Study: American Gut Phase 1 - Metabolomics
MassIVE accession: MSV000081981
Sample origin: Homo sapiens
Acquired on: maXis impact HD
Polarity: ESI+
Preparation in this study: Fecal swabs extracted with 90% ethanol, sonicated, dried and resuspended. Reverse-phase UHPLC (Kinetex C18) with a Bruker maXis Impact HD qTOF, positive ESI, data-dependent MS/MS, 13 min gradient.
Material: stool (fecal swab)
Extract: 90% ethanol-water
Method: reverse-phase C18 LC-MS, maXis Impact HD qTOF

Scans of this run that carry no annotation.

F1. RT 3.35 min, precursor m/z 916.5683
87.0468 <11>; 89.0593 <19>; 131.0743 <9>; 133.0834 <40>; 134.0888 <7>; 145.0893 <7>; 149.1299 <7>; 177.1152 <23>; 183.9524 <8>; 208.0622 <8>; 236.9680 <7>; 283.1846 <7>; 319.9337 <10>; 324.0883 <7>; 330.1707 <9>; 411.1635 <8>; 437.1141 <10>; 497.2902 <9>; 562.2147 <8>; 651.2213 <8>; 717.7044 <10>; 807.2437 <8>; 845.6490 <8>; 855.5285 <7>; 858.2772 <10>; 899.5266 <19>; 913.5654 <8>; 916.5764 <100>

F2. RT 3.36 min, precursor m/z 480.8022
80.0554 <13>; 87.0425 <15>; 89.0598 <79>; 90.0637 <4>; 102.0669 <6>; 117.0900 <4>; 124.0803 <11>; 131.0705 <4>; 133.0862 <100>; 134.0885 <11>; 144.0773 <5>; 155.1006 <9>; 166.0904 <5>; 177.1110 <46>; 188.1023 <6>; 199.1248 <21>; 221.1402 <28>; 243.1507 <10>; 254.1384 <4>; 265.1693 <9>; 283.1791 <7>; 287.1696 <4>; 397.2411 <4>; 450.2761 <6>; 472.2931 <7>; 472.7849 <8>; 479.2506 <8>; 480.8005 <6>

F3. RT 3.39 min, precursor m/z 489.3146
87.0442 <16>; 89.0588 <100>; 103.0400 <17>; 133.0850 <88>; 134.0929 <10>; 166.0898 <21>; 177.1128 <77>; 188.1012 <22>; 199.1212 <17>; 210.1193 <11>; 221.1392 <49>; 232.1299 <13>; 235.1145 <9>; 243.1519 <13>; 252.1689 <9>; 254.1401 <13>; 265.1619 <16>; 283.1776 <7>; 345.1477 <9>; 349.1353 <20>; 350.1434 <8>; 472.2900 <43>; 472.7884 <30>; 480.8041 <60>; 481.3023 <23>; 481.7996 <9>; 483.2800 <28>; 483.7762 <19>

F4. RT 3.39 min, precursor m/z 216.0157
86.0576 <23>; 112.0020 <11>; 135.1116 <7>; 154.1253 <8>; 155.1236 <7>; 165.0127 <38>; 165.9912 <13>; 166.0194 <24>; 168.1760 <8>; 196.0063 <12>; 198.1838 <100>; 199.0967 <7>; 199.1811 <8>; 216.0164 <98>

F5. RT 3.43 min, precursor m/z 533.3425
80.0554 <7>; 89.0598 <100>; 124.0799 <16>; 133.0865 <83>; 146.0938 <7>; 166.0905 <15>; 177.1102 <44>; 178.1146 <7>; 188.1019 <9>; 199.1276 <6>; 221.1411 <24>; 232.1264 <15>; 243.1515 <12>; 252.1564 <6>; 254.1423 <15>; 309.6980 <6>; 317.7024 <12>; 339.7104 <6>; 503.3225 <8>; 505.2912 <6>; 516.3135 <26>; 516.8116 <24>; 524.8278 <56>; 525.3320 <34>; 525.8299 <10>; 527.3054 <41>; 527.8040 <12>; 533.3414 <34>

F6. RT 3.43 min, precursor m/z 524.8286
80.0557 <6>; 87.0451 <8>; 89.0604 <87>; 90.0631 <7>; 131.0717 <16>; 133.0859 <100>; 134.0903 <7>; 144.0774 <5>; 146.0915 <7>; 155.0968 <9>; 177.1110 <59>; 178.1164 <7>; 186.1184 <6>; 188.1021 <15>; 199.1263 <17>; 210.1157 <5>; 221.1389 <31>; 222.1413 <5>; 230.1542 <6>; 243.1539 <21>; 265.1656 <11>; 287.6830 <6>; 397.2393 <7>; 485.2890 <5>; 503.3121 <5>; 516.3143 <11>; 516.8174 <7>; 523.2762 <24>

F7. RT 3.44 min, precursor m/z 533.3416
89.0599 <93>; 102.0680 <8>; 131.0677 <8>; 133.0862 <100>; 134.0904 <7>; 144.0748 <8>; 166.0892 <11>; 177.1106 <63>; 188.1015 <16>; 199.1238 <8>; 210.1188 <20>; 221.1382 <41>; 232.1315 <11>; 243.1518 <13>; 254.1431 <17>; 265.1638 <14>; 274.1811 <7>; 295.6932 <9>; 298.1697 <7>; 309.1919 <9>; 516.3163 <35>; 516.8182 <20>; 524.8284 <84>; 525.3293 <51>; 525.8333 <17>; 527.3053 <46>; 527.8086 <20>; 533.3398 <35>

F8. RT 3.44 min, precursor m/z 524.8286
80.0555 <7>; 87.0458 <6>; 89.0600 <100>; 90.0617 <5>; 102.0670 <7>; 124.0806 <12>; 133.0857 <88>; 134.0898 <7>; 144.0774 <13>; 146.0934 <5>; 155.0987 <12>; 175.0958 <8>; 177.1120 <54>; 178.1133 <7>; 188.1058 <8>; 199.1255 <23>; 210.1149 <8>; 221.1389 <31>; 243.1498 <21>; 265.1631 <5>; 274.1805 <6>; 287.1755 <5>; 295.6915 <5>; 397.2461 <6>; 516.3161 <16>; 516.8226 <12>; 523.2764 <18>; 524.8264 <7>

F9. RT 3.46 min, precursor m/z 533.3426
89.0596 <92>; 133.0851 <93>; 134.0886 <9>; 144.0792 <7>; 166.0914 <18>; 175.0964 <6>; 177.1108 <65>; 188.1040 <10>; 199.1259 <16>; 210.1166 <10>; 221.1378 <25>; 230.1476 <6>; 232.1301 <16>; 243.1525 <10>; 254.1432 <13>; 265.1657 <13>; 276.1563 <10>; 298.1667 <6>; 318.2041 <6>; 516.3197 <24>; 516.8148 <19>; 524.8303 <100>; 525.3317 <51>; 525.8323 <20>; 527.3058 <35>; 527.8069 <21>; 528.3094 <10>; 533.3401 <28>

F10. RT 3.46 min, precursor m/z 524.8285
87.0456 <7>; 89.0597 <79>; 90.0621 <4>; 102.0678 <10>; 117.0882 <5>; 124.0832 <8>; 131.0680 <13>; 133.0851 <100>; 134.0889 <7>; 147.0609 <4>; 155.0990 <10>; 166.0913 <13>; 177.1117 <52>; 188.1062 <9>; 199.1252 <23>; 210.1165 <9>; 221.1369 <34>; 232.1277 <4>; 243.1525 <10>; 254.1370 <5>; 265.1643 <12>; 276.1555 <4>; 283.1778 <4>; 309.1884 <5>; 327.2021 <4>; 353.2124 <6>; 523.2725 <9>; 524.8251 <10>

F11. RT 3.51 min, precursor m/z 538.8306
80.0559 <19>; 87.0445 <28>; 88.0484 <8>; 89.0612 <83>; 90.0645 <10>; 102.0687 <11>; 118.0990 <8>; 124.0814 <7>; 133.0855 <100>; 134.0881 <12>; 141.0633 <8>; 155.0990 <28>; 177.1126 <47>; 190.1210 <7>; 197.0954 <8>; 221.1400 <43>; 222.1440 <9>; 232.1391 <8>; 234.1626 <7>; 243.1511 <16>; 273.0918 <7>; 285.1262 <10>; 351.1967 <8>; 422.2290 <7>; 497.0715 <7>; 504.2087 <8>; 528.3070 <7>; 536.2965 <16>

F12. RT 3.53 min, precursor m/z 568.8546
87.0433 <8>; 89.0591 <67>; 90.0639 <5>; 102.0692 <5>; 117.0897 <4>; 124.0809 <8>; 133.0862 <100>; 134.0883 <6>; 155.0989 <5>; 166.0876 <5>; 175.0977 <4>; 177.1108 <33>; 178.1128 <7>; 188.1035 <12>; 190.1205 <5>; 199.1225 <12>; 208.1318 <7>; 221.1383 <34>; 230.1470 <5>; 232.1319 <6>; 243.1505 <17>; 252.1684 <5>; 265.1682 <8>; 309.1893 <5>; 327.2029 <5>; 560.3448 <6>; 567.3010 <11>; 568.8568 <17>

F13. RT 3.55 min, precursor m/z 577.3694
80.0560 <8>; 89.0602 <100>; 102.0676 <13>; 103.0396 <40>; 111.0725 <8>; 131.0715 <12>; 133.0856 <94>; 134.0899 <14>; 155.1051 <18>; 177.1123 <48>; 178.1131 <17>; 210.1151 <8>; 221.1375 <39>; 232.1304 <17>; 243.1621 <9>; 254.1458 <11>; 265.1562 <9>; 283.1789 <11>; 295.6920 <8>; 317.7099 <13>; 339.7172 <12>; 560.7719 <8>; 560.8446 <9>; 568.8550 <77>; 569.3589 <44>; 569.8544 <15>; 571.3417 <27>; 577.3661 <45>

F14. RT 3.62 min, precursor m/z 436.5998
80.0563 <22>; 89.0589 <62>; 133.0856 <100>; 144.0787 <31>; 146.0946 <9>; 152.0647 <11>; 155.0999 <40>; 166.0899 <39>; 166.1257 <11>; 177.1133 <32>; 177.1621 <12>; 188.1037 <19>; 210.1167 <31>; 221.1380 <32>; 232.1304 <14>; 233.0697 <10>; 243.1463 <8>; 265.1642 <18>; 270.8416 <11>; 271.1321 <9>; 320.1819 <12>; 424.4040 <9>; 425.2295 <12>; 430.9236 <12>

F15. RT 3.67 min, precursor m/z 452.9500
87.0441 <5>; 89.0601 <96>; 90.0653 <5>; 102.0687 <20>; 117.0896 <3>; 124.0808 <25>; 131.0698 <3>; 133.0853 <100>; 134.0899 <6>; 142.0912 <4>; 144.0771 <11>; 146.0932 <14>; 155.0994 <21>; 166.0872 <3>; 168.1056 <5>; 175.0993 <4>; 177.1123 <56>; 178.1165 <5>; 188.1022 <12>; 199.1247 <15>; 200.1251 <3>; 219.1179 <3>; 221.1390 <24>; 228.8011 <4>; 243.1538 <12>; 265.1674 <7>; 283.1701 <4>; 432.3485 <4>

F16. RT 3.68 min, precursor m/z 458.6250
80.0540 <12>; 87.0434 <15>; 89.0600 <100>; 102.0695 <11>; 124.0800 <12>; 133.0844 <83>; 144.0671 <5>; 146.0941 <14>; 152.0613 <6>; 155.0976 <10>; 164.1054 <5>; 166.0911 <21>; 175.0976 <11>; 177.1119 <69>; 188.1029 <18>; 199.1259 <19>; 210.1137 <9>; 219.1218 <8>; 221.1402 <30>; 222.1378 <6>; 232.1266 <11>; 233.0711 <6>; 243.1535 <10>; 265.1642 <11>; 283.1720 <9>; 305.1537 <6>; 309.1945 <8>; 393.2091 <5>

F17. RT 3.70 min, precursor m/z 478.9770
80.0563 <14>; 87.0423 <10>; 89.0600 <100>; 102.0676 <20>; 124.0809 <28>; 133.0863 <86>; 134.0888 <5>; 144.0781 <11>; 146.0935 <11>; 155.0985 <26>; 166.0895 <13>; 168.1033 <8>; 175.0926 <7>; 177.1116 <53>; 188.1036 <14>; 199.1248 <17>; 219.1172 <5>; 221.1406 <27>; 232.1332 <5>; 243.1523 <13>; 254.1414 <7>; 265.1625 <8>; 298.1702 <5>; 309.1932 <5>; 353.2180 <5>; 476.2505 <7>; 476.3050 <5>; 477.2592 <5>

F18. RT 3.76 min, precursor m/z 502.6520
80.0553 <19>; 87.0461 <11>; 89.0593 <100>; 102.0677 <20>; 107.0684 <4>; 111.0731 <7>; 117.0928 <5>; 124.0816 <22>; 131.0687 <4>; 133.0850 <99>; 144.0747 <6>; 146.0927 <8>; 155.0987 <14>; 166.0877 <11>; 168.1051 <4>; 175.0947 <5>; 177.1116 <58>; 178.1154 <5>; 199.1259 <26>; 210.1193 <5>; 212.1286 <3>; 221.1382 <18>; 243.1521 <11>; 254.1411 <6>; 265.1654 <10>; 287.1794 <6>; 309.1901 <8>; 353.2187 <4>

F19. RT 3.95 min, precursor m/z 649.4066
80.0551 <6>; 87.0427 <9>; 89.0598 <93>; 90.0624 <11>; 102.0674 <13>; 124.0809 <17>; 133.0862 <100>; 134.0889 <9>; 144.0782 <9>; 146.0970 <11>; 155.0980 <6>; 166.0870 <7>; 168.1061 <7>; 175.0944 <7>; 177.1115 <49>; 178.1170 <9>; 188.1019 <11>; 199.1260 <12>; 215.1223 <8>; 221.1370 <26>; 243.1518 <10>; 254.1408 <6>; 265.1668 <13>; 276.1570 <6>; 298.1692 <6>; 353.2166 <6>; 646.0292 <14>; 647.4166 <7>

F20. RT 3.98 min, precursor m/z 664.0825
80.0548 <9>; 87.0429 <11>; 89.0600 <75>; 90.0617 <7>; 102.0664 <12>; 117.0913 <16>; 124.0802 <11>; 133.0859 <100>; 146.0931 <19>; 155.0995 <10>; 166.0919 <10>; 168.1098 <9>; 177.1116 <46>; 190.1285 <8>; 195.1214 <6>; 199.1270 <8>; 210.1183 <6>; 221.1380 <28>; 243.1508 <8>; 251.0783 <5>; 265.1634 <13>; 295.6930 <7>; 309.1901 <7>; 314.8672 <6>; 353.2227 <7>; 547.3405 <5>; 585.2518 <5>; 614.3895 <6>

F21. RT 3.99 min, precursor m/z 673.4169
87.0449 <22>; 89.0586 <79>; 102.0664 <18>; 117.0908 <9>; 124.0802 <25>; 133.0867 <100>; 134.0863 <16>; 144.0776 <24>; 155.1007 <10>; 164.1039 <16>; 166.0913 <12>; 168.1081 <11>; 177.1123 <83>; 188.1102 <11>; 199.1261 <9>; 210.1155 <11>; 221.1369 <45>; 232.1337 <11>; 243.1555 <9>; 309.1876 <12>; 353.2101 <10>; 664.4189 <14>; 665.7384 <9>; 666.0671 <10>; 666.4019 <13>; 670.0864 <10>; 671.4095 <19>; 671.7410 <18>

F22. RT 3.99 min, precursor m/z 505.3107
80.0541 <15>; 87.0417 <13>; 89.0598 <94>; 90.0648 <6>; 102.0684 <52>; 124.0796 <29>; 131.0678 <6>; 133.0846 <100>; 134.0826 <7>; 144.0770 <11>; 146.0944 <25>; 155.0998 <31>; 164.1037 <7>; 168.1064 <8>; 177.1129 <61>; 178.1137 <9>; 188.1014 <9>; 189.7697 <5>; 199.1255 <28>; 210.1113 <6>; 221.1394 <32>; 239.1461 <6>; 265.1637 <11>; 309.1975 <5>; 333.1852 <6>; 353.2196 <6>; 384.2249 <7>; 503.2825 <7>

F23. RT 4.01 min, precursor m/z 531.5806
80.0546 <17>; 87.0447 <9>; 89.0601 <100>; 102.0677 <16>; 117.0904 <12>; 124.0805 <36>; 131.0693 <8>; 133.0850 <87>; 134.0895 <7>; 146.0938 <31>; 155.1001 <17>; 159.1035 <6>; 164.1051 <7>; 166.0915 <6>; 177.1092 <50>; 178.1159 <12>; 188.1003 <15>; 199.1244 <36>; 210.1151 <8>; 221.1385 <18>; 229.1439 <17>; 232.1264 <13>; 243.1488 <14>; 254.1428 <10>; 265.1550 <7>; 493.3062 <9>; 525.2916 <8>; 529.3367 <6>

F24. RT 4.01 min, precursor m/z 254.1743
97.1020 <3>; 100.0738 <2>; 102.0831 <3>; 118.0309 <2>; 137.0466 <2>; 137.0754 <2>; 137.0965 <5>; 154.1214 <22>; 163.0749 <3>; 164.1360 <3>; 168.1023 <2>; 177.1269 <2>; 194.1539 <66>; 195.1591 <12>; 211.0727 <3>; 212.0946 <2>; 212.8531 <2>; 230.9525 <3>; 236.1657 <4>; 239.1557 <2>; 240.0730 <2>; 243.0530 <2>; 252.2998 <2>; 254.1747 <100>

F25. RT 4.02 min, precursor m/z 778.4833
87.0445 <16>; 89.0600 <29>; 131.0776 <8>; 166.9384 <9>; 169.0846 <9>; 177.1160 <9>; 212.1302 <9>; 215.1263 <94>; 216.1290 <26>; 241.1418 <18>; 259.1525 <32>; 260.1524 <12>; 267.1863 <8>; 303.1841 <22>; 326.1445 <10>; 333.1426 <8>; 347.2004 <11>; 393.1480 <12>; 402.2299 <9>; 417.2481 <12>; 468.2457 <10>; 683.7815 <9>; 695.0881 <9>; 696.4192 <10>; 745.8203 <9>; 775.4808 <12>; 776.5172 <12>; 778.4791 <100>

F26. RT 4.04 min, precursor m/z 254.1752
80.9471 <2>; 91.0550 <1>; 95.0876 <3>; 101.0697 <1>; 109.1044 <2>; 119.0885 <4>; 135.0428 <1>; 137.0968 <4>; 154.1217 <23>; 187.0848 <1>; 192.0929 <2>; 193.1183 <1>; 194.0590 <1>; 194.1533 <37>; 195.1567 <7>; 205.1294 <2>; 212.1303 <1>; 223.8742 <1>; 229.9225 <1>; 237.1432 <1>; 239.1483 <2>; 254.1740 <100>

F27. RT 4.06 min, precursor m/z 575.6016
80.0551 <20>; 89.0588 <100>; 90.0657 <10>; 102.0691 <24>; 117.0909 <12>; 124.0804 <14>; 133.0862 <89>; 134.0884 <8>; 144.0747 <18>; 146.0901 <21>; 155.0986 <19>; 166.0907 <23>; 177.1120 <46>; 188.1018 <13>; 190.1232 <8>; 199.1273 <21>; 210.1176 <14>; 221.1397 <30>; 229.1433 <40>; 243.1550 <19>; 254.1478 <10>; 273.1697 <8>; 276.1590 <9>; 309.1789 <9>; 323.8472 <12>; 397.2455 <7>; 572.3649 <19>; 573.3658 <7>

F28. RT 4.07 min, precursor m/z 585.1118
80.0558 <16>; 87.0423 <11>; 89.0599 <98>; 90.0646 <6>; 102.0678 <23>; 124.0800 <26>; 133.0864 <100>; 146.0901 <6>; 155.0998 <21>; 164.1036 <9>; 166.0894 <19>; 168.1065 <8>; 175.0941 <11>; 177.1117 <56>; 188.1025 <12>; 199.1318 <27>; 210.0986 <6>; 219.1195 <8>; 221.1399 <22>; 243.1197 <6>; 243.1558 <15>; 265.1669 <10>; 277.1399 <7>; 283.1773 <8>; 285.8515 <7>; 331.1942 <7>; 358.6962 <8>; 569.3171 <12>

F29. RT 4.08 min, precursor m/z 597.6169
80.0534 <8>; 87.0446 <18>; 89.0600 <82>; 90.0637 <13>; 102.0659 <19>; 117.0898 <12>; 124.0810 <13>; 131.0682 <7>; 133.0843 <100>; 134.0869 <8>; 141.0930 <7>; 144.0771 <11>; 146.0926 <8>; 155.1021 <26>; 166.0856 <10>; 175.0972 <8>; 177.1123 <31>; 188.0989 <19>; 190.1195 <7>; 199.1260 <32>; 210.1283 <14>; 221.1361 <27>; 232.1321 <8>; 243.1507 <10>; 276.1557 <10>; 335.2144 <10>; 359.1785 <7>; 569.3234 <7>

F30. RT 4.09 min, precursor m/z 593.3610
80.0567 <8>; 87.0450 <14>; 89.0595 <70>; 102.0665 <11>; 111.0719 <8>; 117.0944 <6>; 124.0819 <27>; 131.0719 <12>; 133.0868 <100>; 146.0941 <7>; 155.1021 <20>; 166.0891 <11>; 168.1075 <15>; 177.1119 <56>; 178.1145 <11>; 188.1066 <7>; 190.1154 <10>; 199.1234 <10>; 210.1176 <16>; 221.1263 <13>; 232.1296 <8>; 243.1457 <13>; 265.1659 <10>; 287.1815 <10>; 300.1917 <7>; 309.1973 <13>; 525.2866 <7>; 591.3361 <40>

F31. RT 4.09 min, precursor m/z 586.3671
80.0535 <16>; 87.0434 <19>; 89.0603 <73>; 102.0679 <16>; 113.0610 <7>; 117.0906 <9>; 118.0990 <8>; 124.0816 <31>; 133.0850 <100>; 135.1004 <10>; 144.0791 <21>; 146.0937 <34>; 155.0985 <29>; 168.1043 <8>; 175.0984 <8>; 177.1117 <66>; 178.1121 <7>; 188.1020 <20>; 199.1260 <31>; 210.1148 <10>; 221.1402 <11>; 222.1441 <7>; 232.1337 <11>; 235.7944 <8>; 243.1551 <10>; 265.1704 <13>; 361.7213 <7>; 551.3430 <9>

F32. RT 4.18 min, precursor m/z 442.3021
89.0594 <5>; 90.0680 <2>; 115.0364 <2>; 133.0843 <10>; 143.1058 <100>; 144.1077 <9>; 155.1047 <2>; 160.1221 <2>; 165.0705 <2>; 168.1261 <2>; 173.0938 <2>; 181.1158 <2>; 221.1384 <4>; 285.1770 <2>; 323.1427 <2>; 349.2170 <2>; 353.6952 <3>; 369.2010 <3>; 381.3063 <2>; 407.2570 <2>; 423.2257 <3>; 425.2741 <25>; 426.2865 <2>; 427.2729 <2>; 429.0676 <2>; 440.2389 <2>; 440.2862 <4>; 442.2993 <21>

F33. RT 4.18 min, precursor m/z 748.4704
89.0588 <19>; 123.0808 <12>; 125.1240 <11>; 164.1051 <11>; 165.0928 <14>; 177.1067 <19>; 229.1420 <100>; 230.1375 <13>; 231.0842 <12>; 265.1642 <11>; 273.1659 <18>; 274.1743 <16>; 321.2504 <17>; 330.1492 <11>; 342.9906 <11>; 369.1983 <11>; 387.2063 <12>; 435.0378 <11>; 470.2632 <14>; 508.1958 <13>; 613.6834 <13>; 619.5801 <11>; 628.9147 <11>; 653.3879 <12>; 713.4366 <14>; 727.4330 <11>; 746.4304 <11>; 748.4627 <68>

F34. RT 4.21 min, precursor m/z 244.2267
97.9911 <7>; 99.0418 <9>; 104.0709 <6>; 125.0476 <11>; 134.9964 <9>; 153.0855 <5>; 168.0912 <8>; 168.8600 <8>; 175.0998 <6>; 189.0733 <5>; 199.1017 <9>; 203.1001 <8>; 222.1184 <4>; 226.2149 <100>; 244.2245 <66>

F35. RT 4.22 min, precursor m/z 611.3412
124.0809 <19>; 126.0950 <11>; 144.0813 <13>; 150.0919 <33>; 166.0918 <21>; 168.0997 <48>; 169.1104 <17>; 177.1131 <11>; 196.0881 <12>; 199.0810 <10>; 241.1203 <12>; 243.1007 <12>; 244.2253 <11>; 260.2374 <12>; 274.1717 <17>; 275.1739 <38>; 276.1777 <12>; 289.0988 <11>; 293.1850 <65>; 400.2362 <11>; 453.1519 <11>; 491.2721 <14>; 563.1925 <21>; 591.3101 <12>; 594.1224 <11>; 608.3021 <13>; 608.3803 <19>; 611.3495 <100>

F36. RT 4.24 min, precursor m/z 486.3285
86.0952 <3>; 89.0591 <4>; 95.0883 <3>; 119.0833 <2>; 133.0870 <11>; 143.1068 <100>; 144.0706 <3>; 144.1119 <11>; 165.1742 <3>; 172.1290 <4>; 193.1557 <2>; 221.1283 <5>; 239.1659 <2>; 284.1547 <3>; 287.0491 <2>; 335.2803 <2>; 336.6607 <2>; 355.2599 <3>; 373.1810 <3>; 373.2706 <4>; 415.0274 <3>; 430.3294 <3>; 469.3021 <24>; 470.3181 <5>; 476.2908 <3>; 484.2980 <4>; 484.3661 <3>; 486.3280 <12>

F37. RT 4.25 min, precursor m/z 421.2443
123.0798 <4>; 151.1246 <5>; 154.1246 <4>; 155.1053 <8>; 162.0933 <4>; 191.0724 <4>; 191.1157 <4>; 206.1322 <7>; 221.1396 <4>; 232.1070 <9>; 249.1350 <9>; 249.1628 <6>; 253.1296 <4>; 297.1379 <5>; 305.1186 <5>; 331.9558 <4>; 342.2144 <16>; 343.2137 <6>; 367.2349 <6>; 375.3129 <4>; 383.0340 <5>; 385.2328 <12>; 386.2404 <4>; 397.1684 <4>; 403.2368 <31>; 405.2670 <5>; 419.2778 <7>; 421.2467 <100>

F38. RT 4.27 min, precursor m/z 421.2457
117.0213 <5>; 125.1027 <5>; 127.1089 <5>; 165.1000 <6>; 175.1077 <5>; 181.1122 <4>; 191.1091 <4>; 203.1398 <5>; 206.1319 <7>; 217.1293 <4>; 245.1543 <5>; 247.1470 <4>; 277.2340 <6>; 298.8423 <5>; 307.9720 <6>; 339.9507 <6>; 342.2145 <17>; 343.2231 <9>; 343.2621 <9>; 367.9198 <5>; 371.2561 <5>; 385.2212 <15>; 401.2328 <4>; 403.2235 <9>; 403.2521 <9>; 404.2388 <9>; 419.2514 <8>; 421.2427 <100>

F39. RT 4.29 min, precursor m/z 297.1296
95.0854 <5>; 115.0519 <6>; 133.0707 <5>; 135.1154 <6>; 155.1075 <8>; 169.0983 <7>; 186.8666 <8>; 235.1343 <6>; 254.1035 <7>; 255.1155 <14>; 273.1129 <6>; 274.9259 <12>; 275.2566 <8>; 277.2206 <7>; 281.1741 <6>; 295.0889 <6>; 295.1445 <24>; 295.2102 <9>; 297.1321 <100>

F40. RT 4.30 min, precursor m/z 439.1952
81.0689 <6>; 107.0861 <7>; 122.9905 <7>; 126.0942 <6>; 151.1371 <5>; 173.1201 <5>; 176.0697 <5>; 197.1312 <6>; 201.1719 <7>; 233.0748 <5>; 250.7973 <5>; 258.1498 <6>; 265.0356 <8>; 303.0939 <6>; 315.1852 <6>; 319.1494 <8>; 358.9914 <6>; 374.2406 <5>; 377.1470 <7>; 379.1763 <7>; 380.1790 <13>; 387.2324 <6>; 391.1429 <7>; 419.0321 <8>; 434.9231 <6>; 437.1531 <6>; 437.1897 <6>; 439.1925 <100>

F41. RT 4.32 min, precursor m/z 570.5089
80.0551 <23>; 87.0448 <6>; 89.0600 <100>; 102.0701 <6>; 117.0874 <9>; 124.0803 <51>; 131.0690 <9>; 133.0850 <93>; 134.0883 <7>; 143.1061 <43>; 144.0775 <10>; 146.0902 <10>; 155.1045 <15>; 168.1089 <20>; 175.0918 <7>; 177.1113 <60>; 188.1038 <12>; 190.1187 <15>; 193.1126 <9>; 199.1248 <6>; 212.1390 <6>; 221.0968 <6>; 221.1395 <18>; 243.1505 <9>; 276.1572 <5>; 287.1808 <6>; 371.2308 <7>; 557.3528 <6>

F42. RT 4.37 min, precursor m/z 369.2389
107.0870 <5>; 119.0834 <4>; 137.0949 <4>; 152.1131 <4>; 154.1217 <100>; 155.1262 <11>; 156.1246 <5>; 165.1286 <4>; 171.0914 <4>; 172.1331 <47>; 180.1022 <4>; 183.0668 <4>; 185.0859 <5>; 195.1113 <4>; 198.1156 <18>; 211.1219 <5>; 231.9173 <6>; 248.1261 <4>; 258.0334 <4>; 278.1367 <5>; 288.0016 <4>; 311.2383 <4>; 311.9349 <4>; 343.1840 <4>; 348.1938 <4>; 354.1796 <4>; 367.1717 <30>; 369.2365 <50>

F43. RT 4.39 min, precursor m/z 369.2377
99.0799 <7>; 133.1016 <5>; 138.0997 <9>; 149.1341 <5>; 151.1141 <8>; 152.1050 <6>; 154.1201 <100>; 155.1251 <20>; 165.1254 <8>; 172.1344 <24>; 173.1343 <6>; 177.0478 <6>; 180.1020 <11>; 226.1525 <6>; 234.1828 <6>; 237.1097 <8>; 249.1026 <8>; 262.9376 <6>; 267.1762 <5>; 276.0207 <9>; 291.1759 <5>; 302.8516 <5>; 307.1583 <16>; 308.1490 <6>; 314.2130 <7>; 339.6755 <8>; 367.1701 <23>; 369.2393 <70>

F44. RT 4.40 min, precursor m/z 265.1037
98.9759 <7>; 115.1162 <9>; 135.1133 <7>; 173.1568 <10>; 202.0816 <7>; 224.0964 <7>; 229.0696 <5>; 229.1005 <6>; 232.1131 <12>; 249.2078 <9>; 258.9463 <6>; 262.1455 <8>; 265.1024 <100>

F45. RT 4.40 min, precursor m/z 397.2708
84.0817 <5>; 149.1341 <4>; 159.1498 <5>; 171.1151 <7>; 173.1423 <4>; 189.0929 <4>; 196.1542 <5>; 202.1729 <5>; 230.8938 <4>; 237.1800 <4>; 242.2829 <5>; 260.1596 <4>; 300.8749 <6>; 301.1913 <5>; 328.9234 <4>; 336.0557 <4>; 350.8538 <5>; 357.2773 <6>; 367.1074 <5>; 369.6900 <5>; 370.7963 <4>; 382.3089 <19>; 383.3106 <11>; 395.1300 <4>; 395.1659 <6>; 395.2292 <5>; 395.2773 <10>; 397.2685 <100>

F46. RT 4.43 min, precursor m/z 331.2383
87.9000 <8>; 93.0736 <7>; 125.0189 <5>; 150.1254 <16>; 153.0678 <7>; 175.1372 <5>; 177.1276 <4>; 178.1246 <25>; 195.1117 <6>; 198.9902 <6>; 206.1072 <5>; 211.1390 <9>; 220.1093 <10>; 233.9181 <7>; 247.1476 <7>; 262.1561 <7>; 265.1585 <5>; 268.8827 <5>; 275.0549 <5>; 275.1984 <8>; 284.2864 <6>; 299.1145 <5>; 310.0624 <5>; 313.2388 <5>; 327.3189 <6>; 329.1928 <6>; 329.2222 <6>; 331.2368 <100>

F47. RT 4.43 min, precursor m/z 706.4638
80.0597 <11>; 89.0588 <44>; 102.0704 <11>; 124.0802 <10>; 133.0852 <100>; 134.0890 <10>; 143.1072 <35>; 144.1048 <11>; 145.0803 <11>; 165.0808 <10>; 177.1109 <36>; 188.0993 <10>; 193.1158 <10>; 221.1357 <18>; 229.1005 <11>; 235.7824 <11>; 243.1497 <15>; 327.1955 <10>; 378.2479 <14>; 397.2681 <21>; 428.4122 <11>; 478.0977 <10>; 491.5153 <10>; 512.2505 <11>; 574.3571 <11>; 683.9745 <12>; 687.5510 <11>; 706.4542 <47>

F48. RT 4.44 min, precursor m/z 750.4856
89.0602 <29>; 133.0848 <13>; 139.1131 <12>; 143.1064 <100>; 177.1127 <11>; 187.1304 <9>; 199.1253 <13>; 221.1354 <10>; 235.1290 <10>; 255.1279 <10>; 268.1767 <10>; 309.1777 <11>; 330.2090 <9>; 354.1640 <10>; 366.2332 <15>; 397.2770 <12>; 413.1548 <10>; 516.1974 <13>; 592.6126 <10>; 626.4772 <9>; 673.4678 <14>; 683.9221 <9>; 705.7984 <10>; 712.1865 <10>; 730.7584 <10>; 733.4566 <13>; 744.2094 <9>; 750.4910 <75>

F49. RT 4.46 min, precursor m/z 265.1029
115.1090 <5>; 129.0697 <5>; 145.0990 <9>; 161.1128 <9>; 177.1083 <6>; 179.0366 <11>; 180.1405 <7>; 187.1607 <10>; 265.1069 <100>

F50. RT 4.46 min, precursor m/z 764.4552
89.0557 <34>; 133.0879 <16>; 191.0799 <54>; 201.0782 <20>; 218.0989 <21>; 243.1442 <16>; 258.1583 <44>; 259.1687 <30>; 283.1864 <20>; 284.1434 <16>; 286.1794 <17>; 287.0652 <15>; 293.1912 <15>; 300.1705 <24>; 343.1724 <31>; 357.2791 <34>; 413.2434 <21>; 467.3608 <24>; 494.2700 <27>; 529.2200 <17>; 567.3668 <17>; 579.3467 <18>; 598.6801 <19>; 614.4836 <16>; 639.3699 <26>; 647.4003 <20>; 750.4692 <18>; 762.4588 <100>

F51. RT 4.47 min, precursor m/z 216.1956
113.0993 <6>; 133.9272 <9>; 149.0930 <9>; 156.1730 <24>; 161.9990 <5>; 169.9552 <6>; 171.8766 <7>; 174.1836 <62>; 175.0406 <6>; 180.1136 <11>; 187.1122 <6>; 198.1808 <7>; 202.0746 <7>; 203.8765 <5>; 211.0045 <7>; 216.1931 <100>
